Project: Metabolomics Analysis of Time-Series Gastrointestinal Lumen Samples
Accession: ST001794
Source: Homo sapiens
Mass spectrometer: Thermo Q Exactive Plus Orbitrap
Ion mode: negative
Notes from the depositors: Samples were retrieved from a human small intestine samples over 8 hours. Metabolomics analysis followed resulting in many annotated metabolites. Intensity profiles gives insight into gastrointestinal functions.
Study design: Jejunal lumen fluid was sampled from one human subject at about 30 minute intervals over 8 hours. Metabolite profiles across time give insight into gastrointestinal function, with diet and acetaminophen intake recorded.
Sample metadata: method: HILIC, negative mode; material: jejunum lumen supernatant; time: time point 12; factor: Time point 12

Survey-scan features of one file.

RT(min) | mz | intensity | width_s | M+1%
1.59 | 191.0546 | 1.3e5 | 9 | -
1.59 | 116.9192 | 1.2e5 | 9 | -
1.59 | 116.9268 | 4.0e5 | 7 | -
1.59 | 113.0227 | 1.3e5 | 4 | -
1.60 | 65.0130 | 2.0e5 | 2 | -
1.60 | 201.0390 | 1.2e5 | 3 | -
1.60 | 112.9839 | 4.2e5 | 1 | -
1.60 | 89.0228 | 2.9e5 | 2 | 5
1.60 | 87.0184 | 8.6e4 | 2 | -
1.61 | 157.0490 | 1.5e5 | 6 | 8
1.61 | 132.8662 | 3.1e5 | 3 | -
1.61 | 581.2387 | 2.9e5 | 6 | 41
1.61 | 138.0544 | 2.6e5 | 2 | -
1.61 | 96.9584 | 1.1e5 | 1 | -
1.61 | 99.9241 | 9.6e4 | 9 | -
1.61 | 178.0494 | 7.9e4 | 4 | -
1.62 | 213.0391 | 9.9e4 | 3 | 9
1.63 | 84.0075 | 1.9e5 | 9 | -
1.63 | 333.0273 | 1.2e5 | 3 | 12
1.63 | 89.0228 | 3.0e5 | 2 | -
1.63 | 101.9321 | 2.5e5 | 2 | -
1.63 | 207.0497 | 8.7e4 | 3 | -
1.63 | 117.0540 | 2.7e5 | 4 | 5
1.63 | 185.0804 | 1.9e5 | 5 | -
1.63 | 96.9584 | 1.2e5 | 4 | -
1.63 | 102.9303 | 7.7e4 | 22 | -
1.64 | 417.0845 | 2.1e5 | 4 | 21
1.64 | 138.0543 | 3.3e5 | 2 | 8
1.64 | 335.0760 | 1.8e5 | 5 | -
1.64 | 82.9525 | 1.2e5 | 1 | -
1.65 | 134.8930 | 2.1e5 | 5 | -
1.65 | 195.8094 | 1.1e5 | 10 | -
1.65 | 111.0435 | 1.0e5 | 5 | -
1.65 | 153.0541 | 9.5e4 | 5 | -
1.65 | 192.9797 | 1.6e5 | 4 | -
1.65 | 155.8640 | 1.0e5 | 9 | -
1.66 | 89.0227 | 2.9e5 | 2 | -
1.66 | 84.9495 | 7.7e4 | 4 | -
1.67 | 82.9525 | 2.1e5 | 3 | -
1.67 | 245.0009 | 7.9e4 | 6 | 30
1.67 | 179.0332 | 4.1e5 | 6 | 11
1.67 | 222.9905 | 2.4e5 | 3 | 8
1.67 | 173.0803 | 2.3e5 | 6 | -
1.67 | 64.7472 | 1.8e5 | 6 | -
1.67 | 135.0433 | 1.1e5 | 4 | -
1.67 | 64.7483 | 1.0e5 | 6 | -
1.67 | 534.0723 | 8.1e4 | 3 | 47
1.68 | 116.9269 | 2.3e5 | 6 | -
1.69 | 115.9190 | 4.9e5 | 1 | -
1.70 | 429.0478 | 1.4e5 | 5 | -
1.70 | 520.0569 | 8.7e4 | 7 | -
1.70 | 145.0490 | 1.2e5 | 3 | -
1.70 | 83.0234 | 1.1e5 | 5 | -
1.71 | 65.0129 | 2.4e5 | 3 | -
1.71 | 290.1023 | 7.5e4 | 4 | -
1.72 | 297.9989 | 9.0e4 | 3 | -
1.72 | 309.9684 | 8.6e4 | 3 | -
1.72 | 150.0541 | 5.4e5 | 3 | 9
1.72 | 423.0739 | 5.2e5 | 5 | 23
1.72 | 461.0313 | 3.8e5 | 3 | 17
1.72 | 506.0886 | 3.0e5 | 3 | 29
1.72 | 111.0071 | 1.4e5 | 8 | -
1.72 | 483.0129 | 1.1e5 | 4 | -
1.72 | 62.7524 | 1.1e5 | 5 | -
1.72 | 247.9174 | 1.0e5 | 7 | -
1.73 | 171.0283 | 1.3e5 | 5 | -
1.73 | 79.9558 | 9.9e4 | 5 | -
1.73 | 252.5102 | 1.7e5 | 5 | -
1.73 | 258.0067 | 1.6e5 | 4 | -
1.74 | 548.0882 | 1.9e5 | 7 | -
1.74 | 447.0584 | 1.4e5 | 3 | 21
1.74 | 455.2452 | 9.4e4 | 2 | -
1.74 | 229.0565 | 8.6e4 | 2 | -
1.74 | 191.0005 | 9.1e4 | 2 | -
1.76 | 186.1120 | 1.3e5 | 3 | -
1.76 | 211.9404 | 7.8e4 | 8 | -
1.76 | 272.0224 | 1.5e5 | 3 | -
1.76 | 218.9955 | 1.1e5 | 3 | -
1.76 | 124.9898 | 1.1e5 | 4 | -
1.77 | 188.9848 | 7.7e4 | 2 | -
1.77 | 281.0267 | 1.7e5 | 3 | 14
1.78 | 409.0581 | 7.6e4 | 10 | -
1.78 | 228.9434 | 1.9e5 | 7 | -
1.79 | 115.9191 | 3.3e5 | 2 | -
1.79 | 228.5102 | 2.7e5 | 4 | -
1.79 | 506.0415 | 1.3e5 | 7 | 28
1.79 | 269.9462 | 8.8e4 | 5 | -
1.79 | 457.0251 | 2.5e5 | 5 | -
1.79 | 116.9269 | 2.4e5 | 3 | -
1.79 | 229.0059 | 1.1e5 | 5 | -
1.80 | 172.0963 | 7.7e4 | 5 | -
1.81 | 266.0167 | 4.8e5 | 9 | 26
1.81 | 502.0831 | 2.6e5 | 5 | 22
1.81 | 479.0070 | 1.5e5 | 5 | -
1.81 | 534.0725 | 1.3e5 | 5 | -
1.81 | 453.0842 | 9.3e4 | 8 | 21
1.81 | 199.0710 | 8.3e4 | 4 | -
1.82 | 103.0384 | 2.2e5 | 1 | -
1.82 | 257.0767 | 1.4e5 | 2 | 12
1.82 | 255.1128 | 7.6e4 | 11 | 20
1.83 | 287.0219 | 4.7e5 | 12 | 23
1.83 | 144.9218 | 4.4e5 | 3 | -
1.83 | 165.0177 | 4.0e5 | 6 | 9
1.83 | 159.0647 | 2.2e5 | 5 | 10
1.84 | 89.0228 | 3.2e5 | 4 | -
1.84 | 140.9844 | 9.2e4 | 34 | -
1.85 | 112.9839 | 3.4e5 | 5 | -
1.85 | 121.0278 | 1.4e5 | 8 | 11
1.86 | 134.8931 | 1.9e5 | 2 | -
1.86 | 181.0491 | 2.9e5 | 8 | -
1.86 | 116.9192 | 9.3e4 | 5 | -
1.87 | 173.0188 | 9.0e4 | 3 | -
1.87 | 335.0760 | 3.2e5 | 23 | -
1.87 | 116.9268 | 3.2e5 | 5 | -
1.87 | 211.0823 | 2.0e5 | 13 | 21
1.89 | 137.0340 | 4.4e5 | 4 | 7
1.90 | 89.0228 | 3.4e5 | 7 | -
1.90 | 259.0088 | 2.3e5 | 9 | 22
1.90 | 201.0391 | 7.7e4 | 3 | -
1.91 | 293.0656 | 1.6e5 | 6 | -
1.91 | 413.1624 | 2.6e5 | 8 | 22
1.91 | 98.9375 | 1.0e5 | 7 | -
1.92 | 215.0720 | 1.8e5 | 3 | -
1.92 | 171.0258 | 1.7e5 | 4 | 10
1.92 | 149.0411 | 9.1e4 | 3 | -
1.92 | 331.1286 | 8.1e4 | 5 | 21
1.92 | 202.9639 | 1.8e5 | 3 | -
1.92 | 96.9584 | 1.3e5 | 3 | -
1.93 | 185.9611 | 1.3e5 | 4 | -
1.94 | 193.0490 | 2.1e5 | 6 | 10
1.94 | 170.0443 | 8.8e4 | 5 | -
1.95 | 116.9192 | 9.6e4 | 5 | -
1.96 | 112.9839 | 3.5e5 | 1 | -
1.96 | 185.0440 | 3.1e5 | 6 | -
1.96 | 134.8930 | 2.0e5 | 4 | -
1.97 | 132.8662 | 3.7e5 | 11 | -
1.99 | 447.0586 | 4.0e5 | 7 | 19
1.99 | 167.8351 | 3.5e5 | 21 | -
1.99 | 171.8300 | 2.2e5 | 7 | -
1.99 | 132.8662 | 4.6e5 | 9 | -
1.99 | 169.8324 | 4.1e5 | 20 | -
1.99 | 112.9839 | 3.7e5 | 4 | -
1.99 | 134.8634 | 3.3e5 | 8 | -
1.99 | 136.8615 | 1.2e5 | 111 | -
2.00 | 113.0227 | 8.7e4 | 7 | -
2.00 | 393.0636 | 8.2e4 | 6 | 21
2.00 | 207.0286 | 7.9e4 | 4 | -
2.01 | 211.0180 | 2.7e5 | 8 | -
2.01 | 199.0598 | 2.3e5 | 5 | 11
2.04 | 89.0228 | 3.1e5 | 5 | -
2.04 | 134.8929 | 2.3e5 | 2 | -
2.04 | 220.0601 | 1.9e5 | 13 | -
2.04 | 415.2145 | 1.3e5 | 12 | -
2.04 | 187.0597 | 1.2e5 | 6 | 5
2.04 | 237.0756 | 1.2e5 | 16 | 15
2.04 | 313.1183 | 1.1e5 | 14 | 21
2.04 | 225.0253 | 9.7e4 | 23 | -
2.04 | 155.0697 | 9.0e4 | 4 | -
2.05 | 116.9269 | 3.4e5 | 17 | -
2.05 | 112.9839 | 3.9e5 | 6 | -
2.05 | 171.0647 | 1.8e5 | 4 | 13
2.05 | 286.0380 | 1.7e5 | 6 | -
2.07 | 134.8930 | 2.2e5 | 6 | -
2.07 | 221.9015 | 9.1e4 | 22 | -
2.07 | 271.1653 | 5.9e5 | 5 | 12
2.07 | 261.1365 | 2.1e5 | 4 | 12
2.08 | 101.9321 | 2.8e5 | 6 | -
2.08 | 144.9218 | 6.1e5 | 17 | -
2.08 | 173.0440 | 2.5e5 | 8 | 8
2.08 | 160.9339 | 1.3e5 | 23 | -
2.10 | 112.9840 | 3.8e5 | 3 | -
2.11 | 471.2405 | 1.0e5 | 17 | -
2.11 | 180.0368 | 7.8e4 | 13 | -
2.12 | 84.0075 | 1.8e5 | 22 | -
2.13 | 89.0228 | 3.2e5 | 4 | -
2.13 | 171.0106 | 2.3e5 | 5 | -
2.13 | 211.0460 | 1.0e5 | 5 | -
2.14 | 131.0333 | 4.4e5 | 3 | 6
2.14 | 112.9840 | 3.7e5 | 3 | -
2.15 | 110.9741 | 2.5e5 | 7 | -
2.15 | 219.0861 | 8.1e4 | 3 | -
2.17 | 117.0540 | 1.1e5 | 23 | -
2.17 | 468.2868 | 8.9e4 | 3 | 26
2.17 | 201.0754 | 8.2e4 | 5 | -
2.18 | 132.8662 | 3.5e5 | 3 | -
2.18 | 413.1625 | 1.0e5 | 5 | -
2.20 | 146.9643 | 4.1e5 | 1 | -
2.21 | 145.0490 | 5.7e5 | 1 | 7
2.21 | 515.3029 | 3.0e5 | 20 | 36
2.21 | 407.2787 | 3.0e5 | 8 | 25
2.21 | 453.2842 | 1.7e5 | 8 | -
2.22 | 503.0307 | 4.0e5 | 5 | -
2.22 | 153.8669 | 1.6e5 | 51 | -
2.22 | 470.2738 | 8.8e4 | 6 | 24
2.23 | 252.0083 | 2.9e5 | 7 | -
2.24 | 423.0741 | 2.3e5 | 7 | -
2.24 | 548.0885 | 2.0e5 | 8 | 28
2.24 | 280.1234 | 8.6e4 | 31 | -
2.24 | 504.0341 | 8.5e4 | 6 | -
2.24 | 525.0124 | 8.0e4 | 8 | -
2.24 | 129.0177 | 3.0e5 | 3 | -
2.24 | 113.0227 | 2.3e5 | 3 | 8
2.24 | 186.9043 | 7.7e4 | 7 | -
2.24 | 132.8662 | 3.7e5 | 2 | -
2.26 | 275.0221 | 1.2e5 | 8 | 13
2.26 | 227.0549 | 8.5e4 | 8 | -
2.26 | 116.9268 | 2.1e5 | 2 | -
2.27 | 240.9009 | 9.5e4 | 6 | -
2.27 | 65.0129 | 2.1e5 | 1 | -
2.28 | 248.9207 | 3.5e5 | 10 | -
2.28 | 221.8733 | 3.5e5 | 7 | -
2.28 | 223.8711 | 2.4e5 | 6 | -
2.28 | 248.8925 | 1.6e5 | 5 | -
2.28 | 161.9120 | 2.1e5 | 6 | -
2.28 | 241.8978 | 1.1e5 | 7 | -
2.28 | 159.8852 | 1.0e5 | 8 | -
2.28 | 62.9838 | 7.9e4 | 7 | -
2.29 | 144.9218 | 5.1e5 | 3 | -
2.29 | 245.8937 | 2.8e5 | 7 | -
2.29 | 136.8900 | 1.8e5 | 9 | -
2.29 | 168.0287 | 7.7e4 | 5 | -
2.30 | 134.8930 | 5.1e5 | 10 | -
2.30 | 116.9269 | 2.5e5 | 2 | -
2.30 | 196.8517 | 1.4e5 | 10 | -
2.30 | 227.9959 | 6.0e5 | 5 | 7
2.30 | 197.0666 | 3.4e5 | 4 | -
2.30 | 101.9321 | 2.5e5 | 3 | -
2.30 | 258.5209 | 2.5e5 | 13 | -
2.30 | 288.0575 | 2.2e5 | 4 | -
2.31 | 194.8542 | 1.5e5 | 10 | -
2.31 | 226.0587 | 1.5e5 | 4 | -
2.31 | 61.9952 | 9.5e4 | 2 | -
2.32 | 144.0650 | 2.0e5 | 4 | -
2.33 | 447.0586 | 2.1e5 | 6 | 19
2.33 | 259.0164 | 9.0e4 | 13 | 34
2.33 | 249.0063 | 8.4e4 | 10 | -
2.33 | 286.0379 | 7.9e4 | 6 | -
2.33 | 161.0439 | 4.7e5 | 4 | 7
2.34 | 144.9218 | 5.4e5 | 3 | -
2.35 | 112.9839 | 3.5e5 | 2 | -
2.35 | 207.0497 | 1.4e5 | 6 | 10
2.36 | 204.9799 | 2.9e5 | 12 | -
2.36 | 273.0065 | 2.6e5 | 9 | 12
2.36 | 216.9799 | 2.0e5 | 5 | 9
2.36 | 116.9269 | 2.9e5 | 3 | -
2.38 | 89.0228 | 4.7e5 | 4 | 4
2.38 | 134.8930 | 2.1e5 | 2 | -
2.38 | 413.1624 | 1.4e5 | 5 | 23
2.39 | 228.0085 | 5.6e5 | 6 | 22
2.39 | 357.1040 | 1.9e5 | 4 | 15
2.39 | 502.0831 | 1.7e5 | 5 | 23
2.39 | 457.0253 | 1.3e5 | 5 | 21
2.39 | 98.9375 | 1.2e5 | 29 | -
2.40 | 144.9218 | 5.6e5 | 2 | -
2.40 | 116.9269 | 3.2e5 | 6 | -
2.40 | 209.0209 | 2.0e5 | 4 | 9
2.40 | 479.0070 | 1.1e5 | 5 | 19
2.40 | 112.9839 | 3.9e5 | 2 | -
2.40 | 147.0283 | 1.7e5 | 4 | -
2.42 | 393.2633 | 1.4e5 | 7 | 26
2.42 | 227.0549 | 1.3e5 | 4 | 11
2.42 | 253.0706 | 1.3e5 | 23 | 15
2.42 | 581.2389 | 1.0e5 | 4 | 35
2.43 | 144.9218 | 6.1e5 | 5 | -
2.43 | 134.8930 | 2.0e5 | 5 | -
2.43 | 211.0460 | 3.2e5 | 5 | 8
2.44 | 185.0440 | 1.3e5 | 5 | 11
2.44 | 127.0384 | 9.2e4 | 5 | -
2.44 | 135.0435 | 8.4e4 | 17 | -
2.45 | 171.0106 | 1.3e5 | 5 | -
2.45 | 116.9192 | 1.2e5 | 30 | -
2.47 | 391.2242 | 1.3e5 | 13 | -
2.48 | 112.9839 | 3.8e5 | 4 | -
2.48 | 540.2619 | 1.1e5 | 9 | 28
2.48 | 187.0597 | 9.9e4 | 5 | -
2.49 | 132.8662 | 4.0e5 | 2 | -
2.49 | 116.9269 | 3.3e5 | 3 | -
2.49 | 116.9192 | 1.1e5 | 2 | -
2.49 | 197.8066 | 9.5e4 | 36 | -
2.49 | 266.0168 | 2.1e5 | 7 | -
2.49 | 129.0540 | 8.3e4 | 9 | -
2.50 | 207.0497 | 4.0e5 | 4 | 8
2.50 | 197.0208 | 2.4e5 | 4 | 8
2.51 | 131.0333 | 2.2e5 | 4 | 6
2.51 | 101.9321 | 2.6e5 | 13 | -
2.52 | 89.0228 | 3.7e5 | 8 | -
2.52 | 98.9375 | 1.1e5 | 10 | -
2.52 | 111.0183 | 9.2e4 | 2 | -
2.53 | 112.9840 | 3.8e5 | 5 | -
2.53 | 144.9218 | 6.3e5 | 9 | -
2.53 | 468.2869 | 1.4e5 | 6 | -
2.53 | 202.1071 | 1.4e5 | 7 | 11
2.53 | 495.3061 | 8.5e4 | 6 | -
2.55 | 287.0220 | 2.2e5 | 6 | 28
2.55 | 116.9192 | 1.1e5 | 1 | -
2.55 | 108.0200 | 4.6e5 | 5 | 6
2.55 | 167.0334 | 4.8e5 | 5 | 9
2.55 | 123.0435 | 2.7e5 | 5 | 7
2.55 | 129.0541 | 1.0e5 | 3 | -
2.57 | 129.0541 | 1.1e5 | 8 | -
2.59 | 87.0071 | 7.8e4 | 83 | -
2.59 | 112.9840 | 3.9e5 | 2 | 3
2.59 | 206.0809 | 3.0e5 | 7 | -
2.59 | 134.8930 | 2.0e5 | 3 | -
2.59 | 158.0807 | 1.9e5 | 8 | -
2.59 | 239.0548 | 1.8e5 | 12 | -
2.59 | 111.0184 | 1.2e5 | 5 | -
2.59 | 116.9192 | 1.2e5 | 3 | -
2.59 | 116.0238 | 1.2e5 | 77 | 5
2.60 | 407.2788 | 1.3e5 | 4 | 26
2.60 | 232.9750 | 1.3e5 | 6 | -
2.62 | 65.0129 | 3.0e5 | 41 | 3
2.63 | 132.8662 | 4.0e5 | 8 | -
2.63 | 134.8930 | 1.8e5 | 4 | -
2.63 | 173.0440 | 8.2e4 | 6 | 6
2.64 | 98.9375 | 1.1e5 | 1 | -
2.64 | 181.0491 | 9.4e4 | 10 | -
2.65 | 144.9218 | 6.1e5 | 2 | -
2.65 | 89.0228 | 3.2e5 | 5 | -
2.66 | 98.9375 | 1.1e5 | 3 | -
2.67 | 112.9840 | 3.8e5 | 5 | -
2.67 | 349.1181 | 2.2e5 | 7 | -
2.67 | 258.9908 | 1.6e5 | 7 | 11
2.67 | 169.0491 | 1.0e5 | 18 | -
2.68 | 471.2405 | 3.8e5 | 19 | 27
2.70 | 228.0501 | 8.3e4 | 5 | -
2.70 | 166.0494 | 4.3e5 | 6 | 8
2.71 | 112.9840 | 3.8e5 | 5 | -
2.73 | 246.9907 | 2.4e5 | 6 | 9
2.73 | 134.8930 | 1.7e5 | 4 | -
2.73 | 568.2931 | 2.8e5 | 10 | -
2.74 | 144.9218 | 6.0e5 | 5 | -
2.75 | 132.8662 | 3.8e5 | 7 | -
2.75 | 187.0597 | 2.1e5 | 9 | 10
2.75 | 98.9375 | 1.0e5 | 3 | -
2.76 | 193.0492 | 6.0e5 | 14 | 13
2.76 | 437.0894 | 8.6e4 | 13 | 22
2.76 | 517.0462 | 8.6e4 | 13 | -
2.76 | 569.2956 | 8.5e4 | 9 | -
2.77 | 112.9839 | 3.7e5 | 1 | -
2.78 | 144.9218 | 5.9e5 | 1 | -
2.79 | 202.1071 | 9.3e4 | 7 | 11
2.79 | 232.9749 | 3.1e5 | 5 | 7
2.80 | 144.9218 | 6.1e5 | 4 | -
2.80 | 101.9321 | 2.7e5 | 19 | -
2.80 | 183.0648 | 8.1e4 | 6 | 11
2.80 | 147.0647 | 1.1e5 | 4 | 4
2.81 | 131.0333 | 4.9e5 | 2 | -
2.81 | 240.1342 | 1.4e5 | 7 | 11
2.81 | 461.2894 | 8.0e4 | 7 | -
2.84 | 112.9840 | 3.7e5 | 2 | -
2.84 | 219.0498 | 3.5e5 | 5 | 9
2.85 | 160.9339 | 1.3e5 | 32 | -
2.85 | 132.8662 | 3.4e5 | 1 | -
2.86 | 287.0874 | 3.0e5 | 10 | 12
2.86 | 159.0647 | 1.5e5 | 5 | -
2.86 | 98.9375 | 1.1e5 | 3 | -
2.87 | 241.0818 | 2.1e5 | 11 | -
2.88 | 209.0209 | 1.2e5 | 6 | -
2.89 | 169.8325 | 4.4e5 | 36 | -
2.89 | 167.8351 | 3.9e5 | 35 | -
2.89 | 277.0586 | 2.4e5 | 5 | 12
2.89 | 171.8300 | 2.2e5 | 35 | -
2.90 | 157.0127 | 5.3e5 | 3 | -
2.90 | 221.9016 | 1.2e5 | 5 | -
2.90 | 89.0228 | 4.9e5 | 6 | -
2.90 | 200.0551 | 2.9e5 | 5 | 9
2.90 | 273.0608 | 1.4e5 | 6 | -
2.90 | 167.0335 | 1.3e5 | 6 | -
2.90 | 68.9942 | 7.9e4 | 19 | -
2.90 | 118.0341 | 7.5e4 | 7 | -
2.91 | 119.0305 | 2.9e5 | 7 | -
2.91 | 165.0178 | 2.9e5 | 9 | -
2.91 | 187.0056 | 1.4e5 | 4 | -
2.91 | 221.0444 | 1.0e5 | 9 | -
2.91 | 85.0279 | 9.8e4 | 7 | -
2.91 | 241.0708 | 8.2e4 | 8 | -
2.92 | 130.0493 | 3.9e5 | 3 | -
2.92 | 103.0384 | 3.2e5 | 3 | -
2.92 | 87.0435 | 1.9e5 | 4 | -
2.92 | 195.0123 | 1.5e5 | 4 | -
2.92 | 223.0599 | 8.1e4 | 7 | -
2.93 | 230.0116 | 5.4e5 | 5 | 9
2.93 | 257.0657 | 2.1e5 | 5 | 12
2.93 | 553.1005 | 1.8e5 | 8 | -
2.93 | 490.3158 | 1.7e5 | 11 | 28
2.93 | 300.1389 | 1.7e5 | 5 | 39
2.93 | 247.9986 | 1.3e5 | 4 | -
2.93 | 446.3260 | 1.1e5 | 6 | 34
2.93 | 138.0180 | 8.5e4 | 46 | -
2.93 | 439.0325 | 7.7e4 | 5 | -
2.94 | 259.0161 | 6.1e5 | 4 | 23
2.94 | 199.0598 | 5.1e5 | 5 | 11
2.94 | 325.1831 | 3.4e5 | 6 | 22
2.94 | 84.0075 | 2.2e5 | 26 | -
2.94 | 243.0140 | 1.6e5 | 4 | 28
2.94 | 463.3052 | 1.4e5 | 5 | 30
2.94 | 265.0091 | 1.1e5 | 4 | 29
2.94 | 145.0490 | 1.0e5 | 7 | -
2.94 | 102.9303 | 9.9e4 | 95 | -
